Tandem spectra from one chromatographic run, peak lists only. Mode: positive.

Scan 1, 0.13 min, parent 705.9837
644.0092|10000
705.9851|2966
602.0273|2020
645.0106|906
86.0950|541

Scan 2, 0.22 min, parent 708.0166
365.1038|10000
227.9489|4861
222.9892|3838
381.0787|3833
219.0261|3713
211.9751|3511
207.0147|3406
296.0671|2230
317.0442|1860
366.1108|1843
705.1780|1466
287.0559|1460
181.9602|1456
208.9721|1144
203.0529|1113
301.0636|966
112.8962|945
285.0919|829
122.9233|805
374.0266|788
192.9989|747
382.0781|695
224.9884|675
229.9449|668
235.0583|620
380.0258|620
303.0252|613
369.0096|603
114.8910|589
216.0135|579
403.0610|565
367.1145|562
213.9732|551
206.8888|531
455.1139|521
220.0297|490

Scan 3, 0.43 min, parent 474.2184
132.1013|10000
86.0966|4663
159.0276|3152
136.0615|1458
291.0703|849
145.0494|533
133.1047|489
87.0979|411
292.0694|411
152.0593|396
85.0266|331
160.0314|322
268.1041|286
127.0361|283
137.0421|262
279.0370|235

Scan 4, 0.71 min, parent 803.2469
803.2433|10000
801.2221|2842
644.0168|788
481.1483|708
365.1099|457
622.0240|457
705.9803|417

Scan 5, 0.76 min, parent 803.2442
803.2411|10000
801.2297|1613
481.1519|591
644.0063|433
180.0605|373
671.1950|366
307.0980|339
185.0422|324
410.1101|290
673.2104|290

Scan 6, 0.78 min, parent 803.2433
803.2438|10000
801.2278|1105
644.0024|953
481.1573|826
185.0368|685

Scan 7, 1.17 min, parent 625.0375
622.0286|10000
623.0312|1796
540.0057|1086
477.9887|417
558.0168|355
393.9704|217
455.9878|207

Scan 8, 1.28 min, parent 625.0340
622.0295|10000
623.0314|1812
540.0063|1089
477.9893|403
558.0164|326

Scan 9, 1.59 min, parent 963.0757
493.0312|10000
130.0644|3057
494.0331|2544
142.9378|2426
495.0293|1558
304.9946|1203
497.0304|546

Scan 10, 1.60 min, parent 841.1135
391.0945|10000
130.0643|3091
392.0958|2778
487.0153|2588
453.0747|2418
429.0746|1987
589.0885|1924
493.0377|1549
393.0527|1167
131.0669|1153
471.0800|1096
163.0366|1025
494.0296|877
324.9649|842
505.0276|828
185.0388|799
342.9817|785
841.1039|735
393.0846|693
332.9623|686
509.0229|665
489.0074|637
454.0814|629
360.9847|622
316.9828|552

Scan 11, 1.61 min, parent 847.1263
493.0332|10000
142.9392|5049
130.0642|2737
494.0388|1935
495.0322|840
644.0154|691
391.0871|625
330.9830|580
328.9864|503
163.0398|497
392.0969|481

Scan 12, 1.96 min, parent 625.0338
622.0288|10000
623.0317|1797
540.0059|1081
558.0179|408
477.9894|408
393.9699|230
475.9959|230
455.9881|205

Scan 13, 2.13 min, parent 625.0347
622.0290|10000
623.0315|1852
540.0065|1108
477.9896|453
558.0165|364
393.9705|261
455.9883|245
475.9945|221

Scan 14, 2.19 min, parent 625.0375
622.0289|10000
623.0313|1796
540.0056|1145
558.0171|376
477.9894|374
475.9946|207

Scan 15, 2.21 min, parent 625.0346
622.0285|10000
623.0319|1849
540.0055|1089
477.9894|437
558.0164|389
475.9933|241
393.9707|231
455.9893|216

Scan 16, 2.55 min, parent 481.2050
319.1521|10000
277.1295|8945
284.1138|2308
320.1526|1962
278.1328|1866
302.1265|1857
481.2029|1836
259.1191|855
303.1313|573
231.0753|498
234.1217|448

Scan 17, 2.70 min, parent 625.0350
622.0286|10000
623.0317|1766
540.0054|1164
477.9897|443
558.0162|427
393.9714|277
455.9882|238
475.9958|237

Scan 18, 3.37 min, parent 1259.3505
163.0384|10000
487.1451|4026
325.0933|2002
287.0547|1245
164.0419|1072
307.0815|956
488.1499|815
181.0501|378
326.0964|341
489.1492|274

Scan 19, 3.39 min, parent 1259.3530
163.0389|10000
487.1449|5752
325.0921|2137
287.0556|1182
346.0952|1182
488.1550|754
307.0802|710
644.0192|704
164.0333|572
165.0464|497

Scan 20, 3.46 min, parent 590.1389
207.0645|10000
287.0551|3755
175.0384|2922
361.0259|2000
325.0012|1597
208.0704|1572
201.0089|1553
343.0128|1344
487.0622|1230
363.0578|1012
288.0607|828
261.0308|759
379.0298|734
505.0734|724
273.0340|719
147.0422|685
281.0280|650
362.0271|585
425.0786|585
202.0116|555
305.0474|536
569.1169|526
303.0397|521
403.0320|516
219.0207|506
553.1551|476
317.0495|456
488.0521|456
570.1172|456
351.1066|451
243.0163|442
395.0689|432

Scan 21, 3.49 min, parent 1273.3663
177.0543|10000
501.1603|4285
178.0569|1422
339.1064|1311
287.0554|1177
502.1636|1125
321.0985|677
340.1105|460
145.0283|311
288.0553|293
195.0655|268
503.1663|217

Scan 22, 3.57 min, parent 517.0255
160.0754|10000
130.0647|4836
421.1036|2429
390.0849|2313
98.9751|2108
201.0074|1998
145.0515|1995
185.0427|1729
219.0172|1658
158.9954|1647
217.0139|1621
161.0780|1082
271.0377|912
237.0275|906
228.0322|905
117.0567|820
298.9743|782
131.0671|649
213.0311|616
136.9201|600
332.9620|591
174.9734|543
324.9619|536
258.0438|517
167.0312|516
229.0379|504
246.0429|504
319.0597|496
422.1113|494
342.9709|482
275.0162|456
293.0226|447
152.9856|446
245.0036|434
185.0668|425
391.0901|421

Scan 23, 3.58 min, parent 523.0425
142.9379|10000
492.0252|2230
160.0752|1948
217.0343|1805
141.9304|1400
130.0645|989
250.0144|704
493.0296|677
329.9709|539
304.9911|533
145.0515|461
494.0213|453
104.9933|374
241.0131|373
336.9638|357
144.9322|319
218.0388|317
270.9873|288
185.0405|277
161.0800|276
296.9916|251
160.9487|240
373.0806|229
165.0113|210
128.0492|201

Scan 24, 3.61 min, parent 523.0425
142.9381|10000
492.0237|2260
217.0342|1819
160.0748|1520
141.9314|1221
177.0536|915
250.0135|836
493.0259|598
145.0529|574
104.9918|540
494.0179|475
241.0110|471
130.0633|464
304.9928|464
373.0862|426
329.9756|368
144.9337|344
145.0279|337
331.9771|334
125.9374|313
251.0200|289
178.0569|272

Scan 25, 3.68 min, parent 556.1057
162.0367|10000
127.0391|1428
163.0402|1088
159.0295|1026
145.0490|780
410.0921|610
231.0530|385
109.0282|363
85.0296|252
164.0382|249
105.0184|230
129.0187|209
81.0328|208

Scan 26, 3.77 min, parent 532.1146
162.0369|10000
207.0646|6484
127.0379|2258
163.0385|1809
175.0372|1510
145.0492|1115
105.0182|863
159.0277|695
208.0656|611
369.1248|557
213.1594|539
200.1397|521
147.0404|509
410.0906|455

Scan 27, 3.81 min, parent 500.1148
192.0475|10000
160.0214|8984
193.0497|1744
161.0234|1316
159.0680|1129
162.0192|487
194.0414|316
116.0493|223

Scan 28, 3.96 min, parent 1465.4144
207.0648|10000
369.1186|1875
163.0380|1552
193.0490|1223
208.0676|1056
287.0545|1020
693.2034|781
325.0908|508
177.0534|503
175.0394|423
370.1197|364
531.1506|352
351.1085|269
694.2050|250
355.0975|224

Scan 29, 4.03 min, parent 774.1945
207.0650|10000
287.0563|4900
175.0391|1980
388.0901|1553
365.0587|1042
569.1194|1020
208.0726|926
145.0488|781
612.1446|734
85.0302|728
337.0522|712
383.0671|560
355.0734|548
363.0581|548
305.0325|542
425.0818|532
443.0852|516
570.1136|510
317.0621|504
531.1189|491
288.0596|488
127.0367|479
469.1175|466
587.1262|466
323.0393|444
487.0566|444
467.0856|435
771.2864|419
109.0293|416
97.0277|403
361.0371|381
505.0619|365
147.0420|353
367.0759|331
612.6394|324
426.0786|318

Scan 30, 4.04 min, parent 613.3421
613.3423|10000
287.0541|2098
611.2006|483
610.1854|415
524.2139|315

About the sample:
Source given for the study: food metagenome
Mass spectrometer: maXis
Preparation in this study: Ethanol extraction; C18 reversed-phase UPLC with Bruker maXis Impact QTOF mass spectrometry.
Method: C18 RP-UPLC, Bruker maXis Impact QTOF
Material: food
Extract: ethanol
Data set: ONR - Human Diet - QTOF
